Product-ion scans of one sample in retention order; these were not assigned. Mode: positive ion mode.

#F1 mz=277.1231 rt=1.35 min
234.951 ... 1.000
252.962 ... 0.305
216.941 ... 0.172
198.930 ... 0.121
236.948 ... 0.115
235.950 ... 0.106
259.116 ... 0.079
253.961 ... 0.043
277.120 ... 0.042

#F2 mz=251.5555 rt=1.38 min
234.951 ... 1.000
139.039 ... 0.172
216.941 ... 0.168
198.930 ... 0.155
227.021 ... 0.119
235.951 ... 0.110
178.086 ... 0.101
174.985 ... 0.095
245.031 ... 0.077
160.075 ... 0.069
128.070 ... 0.063
132.081 ... 0.061
128.985 ... 0.060
98.973 ... 0.060

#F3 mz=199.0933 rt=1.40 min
174.984 ... 1.000
176.980 ... 0.620
158.970 ... 0.331
156.970 ... 0.313
194.991 ... 0.249
138.961 ... 0.151
140.960 ... 0.130
125.003 ... 0.112
106.992 ... 0.105
175.978 ... 0.096
95.049 ... 0.084
134.944 ... 0.081
192.983 ... 0.078
84.961 ... 0.075

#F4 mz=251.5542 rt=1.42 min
234.950 ... 1.000
139.038 ... 0.283
216.942 ... 0.191
178.086 ... 0.112
215.023 ... 0.098
245.032 ... 0.093
198.930 ... 0.085
227.021 ... 0.083
235.952 ... 0.082
128.070 ... 0.071
132.081 ... 0.070
120.080 ... 0.069
191.003 ... 0.068
123.042 ... 0.066

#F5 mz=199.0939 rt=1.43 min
174.981 ... 1.000
176.980 ... 0.594
156.973 ... 0.216
138.963 ... 0.189
194.990 ... 0.171
158.969 ... 0.168
125.001 ... 0.127
106.991 ... 0.079
107.046 ... 0.073
145.018 ... 0.070
120.951 ... 0.065
140.960 ... 0.065
192.986 ... 0.064
175.973 ... 0.061

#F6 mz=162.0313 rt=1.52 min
116.048 ... 1.000
144.044 ... 0.677
89.038 ... 0.485
134.059 ... 0.449
117.055 ... 0.176
107.049 ... 0.156
145.051 ... 0.140
105.044 ... 0.100
128.025 ... 0.099
133.052 ... 0.092
146.059 ... 0.089
148.039 ... 0.056
143.038 ... 0.054
119.019 ... 0.054

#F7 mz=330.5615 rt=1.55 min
162.055 ... 1.000
282.028 ... 0.692
149.059 ... 0.245
264.017 ... 0.204
238.038 ... 0.202
256.049 ... 0.201
163.057 ... 0.122
220.027 ... 0.110
246.008 ... 0.109
210.044 ... 0.107
254.034 ... 0.104
228.055 ... 0.101
300.039 ... 0.100
105.033 ... 0.098

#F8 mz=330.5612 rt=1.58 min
162.054 ... 1.000
282.028 ... 0.594
149.059 ... 0.219
264.018 ... 0.195
256.049 ... 0.191
238.038 ... 0.182
210.043 ... 0.099
220.028 ... 0.095
163.058 ... 0.095
254.033 ... 0.090
300.039 ... 0.090
228.055 ... 0.077
202.017 ... 0.076
192.032 ... 0.068

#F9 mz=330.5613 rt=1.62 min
162.055 ... 1.000
282.029 ... 0.471
256.049 ... 0.201
264.018 ... 0.166
238.039 ... 0.155
149.059 ... 0.116
163.058 ... 0.106
220.027 ... 0.101
254.035 ... 0.088
210.044 ... 0.081
228.054 ... 0.073
300.038 ... 0.069
202.017 ... 0.066
246.007 ... 0.065

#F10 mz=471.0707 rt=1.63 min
282.029 ... 1.000
261.109 ... 0.514
162.055 ... 0.447
264.016 ... 0.355
271.121 ... 0.231
267.157 ... 0.213
267.123 ... 0.202
269.138 ... 0.201
265.151 ... 0.191
269.101 ... 0.182
300.042 ... 0.176
208.061 ... 0.170
283.031 ... 0.169
273.022 ... 0.164

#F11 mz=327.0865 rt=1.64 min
162.054 ... 1.000
282.028 ... 0.445
256.051 ... 0.152
238.039 ... 0.138
264.017 ... 0.136
257.070 ... 0.115
254.034 ... 0.106
239.060 ... 0.095
220.027 ... 0.093
300.015 ... 0.091
300.038 ... 0.090
163.058 ... 0.085
210.044 ... 0.075
190.050 ... 0.067

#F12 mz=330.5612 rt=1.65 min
162.055 ... 1.000
282.028 ... 0.435
264.018 ... 0.185
238.039 ... 0.170
256.049 ... 0.168
149.059 ... 0.118
220.028 ... 0.089
210.043 ... 0.088
254.034 ... 0.087
163.058 ... 0.085
228.054 ... 0.079
300.037 ... 0.079
202.018 ... 0.063
246.007 ... 0.051

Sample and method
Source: Homo sapiens
Instrument: impact
Method: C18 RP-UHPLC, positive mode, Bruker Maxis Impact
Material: Urine
Data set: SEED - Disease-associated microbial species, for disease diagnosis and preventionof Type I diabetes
